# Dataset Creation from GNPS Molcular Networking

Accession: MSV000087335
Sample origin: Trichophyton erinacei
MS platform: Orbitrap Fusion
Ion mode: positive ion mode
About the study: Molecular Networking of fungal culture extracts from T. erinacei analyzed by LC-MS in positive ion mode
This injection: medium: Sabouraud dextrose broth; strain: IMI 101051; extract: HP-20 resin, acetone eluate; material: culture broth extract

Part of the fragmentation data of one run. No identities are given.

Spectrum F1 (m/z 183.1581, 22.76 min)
main peaks	138.142	155.146
other peaks	70.030	127.135	139.100	156.162

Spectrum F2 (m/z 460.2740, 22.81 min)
main peaks	245.247	253.114	263.246	275.083	306.227	355.164	415.312	417.263	441.252	442.205	443.176
other peaks	146.090	154.983	177.081	221.207	264.089	265.001	331.140	334.066	337.221	353.151	371.215	372.222	413.217	416.210	418.322	431.022	433.315

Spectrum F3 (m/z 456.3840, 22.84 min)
main peaks	144.081	200.122	369.243	412.350	413.373
other peaks	145.067	162.146	218.190	370.209

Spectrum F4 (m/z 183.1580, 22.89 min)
main peaks	138.179	155.157
other peaks	70.077	127.118	139.179	156.125

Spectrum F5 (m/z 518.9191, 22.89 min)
main peaks	175.200	189.086	233.177	247.088	305.309	363.154	421.204	510.296
other peaks	193.112	248.048	251.173	256.957	269.320	277.047	306.796	309.329	349.263	364.964	393.765	416.814	423.845	438.147	439.012	445.332	465.144	477.969	479.319	483.149

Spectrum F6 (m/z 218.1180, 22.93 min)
main peaks	172.099	173.087	190.087	200.054
other peaks	134.050	136.166	138.020	144.119	144.993	146.944	147.969	161.131	162.192	163.067	164.066	166.151	174.183	175.086	176.174	177.056	188.100	189.050	191.131	201.075

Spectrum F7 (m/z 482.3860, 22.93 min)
main peaks	144.124	200.112	395.342	396.262	438.410	439.383
other peaks	145.066	162.109	201.116	218.123	327.272	449.859	463.377

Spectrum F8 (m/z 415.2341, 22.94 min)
main peaks	133.085	177.053	221.092	265.162	309.172	327.212	371.253	397.213
other peaks	131.061	175.087	219.175	239.124	283.233	353.190

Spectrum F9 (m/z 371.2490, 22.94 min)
main peaks	133.082	177.084	221.150	265.118	283.200	327.189	353.163
other peaks	131.073	175.027	239.162	309.233

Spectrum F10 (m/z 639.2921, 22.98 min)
main peaks	581.356	582.220
other peaks	526.154	583.199

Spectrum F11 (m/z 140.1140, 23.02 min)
main peaks	84.046	122.092
other peaks	81.028	94.102	95.021	96.011	96.992	98.089	110.047	110.986	112.045	123.071

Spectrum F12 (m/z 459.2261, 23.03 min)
main peaks	133.078	177.101	221.132	265.159	283.115	309.183	353.213	371.122	415.268	441.262
other peaks	175.005	177.997	219.016	239.140	267.206	327.134	372.068	397.216	416.197

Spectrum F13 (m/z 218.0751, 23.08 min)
main peaks	144.048	172.093	190.123	200.069
other peaks	136.083	138.033	147.119	148.127	159.002	159.957	161.097	162.147	164.052	166.103	173.056	174.051	175.009	175.973	177.076	189.115	191.145	201.080

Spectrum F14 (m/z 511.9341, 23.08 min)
main peaks	503.418
other peaks	175.089	204.151	233.172	262.120	291.210	349.051	407.259

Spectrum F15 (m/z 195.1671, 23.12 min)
main peaks	89.007	133.083	151.088	177.117
other peaks	107.072

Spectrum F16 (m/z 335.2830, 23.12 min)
main peaks	299.304	317.257
other peaks	109.086	121.076	137.065	149.081	151.164	161.109	165.174	177.157	179.163	187.128	191.228	195.154	201.164	203.149	207.219	209.186	221.220	223.148	235.169	237.236	251.204	265.186	279.188	289.277	307.327	318.261

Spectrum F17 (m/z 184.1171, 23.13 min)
main peaks	60.047	86.094	125.018
other peaks	71.085	87.095	166.065

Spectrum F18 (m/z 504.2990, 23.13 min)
main peaks	445.227	446.231	458.106
other peaks	281.250	282.029	309.120	392.208	393.139	417.051	423.155	459.221	485.219

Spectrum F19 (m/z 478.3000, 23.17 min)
main peaks	419.266	420.244
other peaks	163.039	283.270	445.754	446.852

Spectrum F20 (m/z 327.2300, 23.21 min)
main peaks	133.076	177.102	221.087	239.241	283.184
other peaks	134.116	178.103	195.020	265.085	309.170

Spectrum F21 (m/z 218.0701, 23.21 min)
main peaks	144.045	172.080	190.132	200.134
other peaks	134.040	135.124	136.136	137.004	138.033	145.000	147.114	148.035	149.074	158.997	160.116	161.186	162.127	164.052	166.097	173.059	173.981	175.080	175.991	177.063	189.142	191.078	199.094	201.046

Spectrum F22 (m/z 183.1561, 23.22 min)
main peaks	138.175	155.127
other peaks	70.041	127.104	139.147	156.143

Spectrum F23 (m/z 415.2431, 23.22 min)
main peaks	133.107	177.045	221.208	265.108	309.154	327.192	371.224	397.221
other peaks	131.099	175.122	219.186	223.213	239.137	283.183	328.194	353.257	372.143

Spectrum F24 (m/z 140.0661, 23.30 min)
main peaks	84.032	112.078	122.088
other peaks	81.038	82.067	95.085	96.085	98.086	110.040	111.088	123.088

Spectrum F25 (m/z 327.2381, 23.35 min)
main peaks	133.050	177.098	221.108	239.100	283.149
other peaks	134.036	178.087	222.080	265.148	309.243

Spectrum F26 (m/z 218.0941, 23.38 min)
main peaks	162.063	172.043	190.121	200.092
other peaks	134.110	136.132	138.056	144.122	147.096	148.154	159.090	164.041	166.096	173.056	175.113	177.098	189.075	191.142	201.003

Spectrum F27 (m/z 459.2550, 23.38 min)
main peaks	133.086	177.159	221.159	265.137	309.188	327.172	353.130	371.240	415.309
other peaks	175.177	178.017	219.073	223.175	239.204	266.039	267.231	283.181	372.124	397.207	416.242	441.236

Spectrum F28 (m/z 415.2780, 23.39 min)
main peaks	133.136	177.065	221.097	265.130	283.154	309.175	327.197	371.195	397.247
other peaks	175.070	219.122	222.060	223.241	239.194	353.133	372.110

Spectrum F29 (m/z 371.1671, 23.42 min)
main peaks	133.108	177.126	221.154	265.107	283.170	327.194	353.131
other peaks	175.043	239.139	309.142

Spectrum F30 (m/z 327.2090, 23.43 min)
main peaks	133.078	177.063	221.146	239.182	283.162
other peaks	177.834	265.132	284.065	309.146
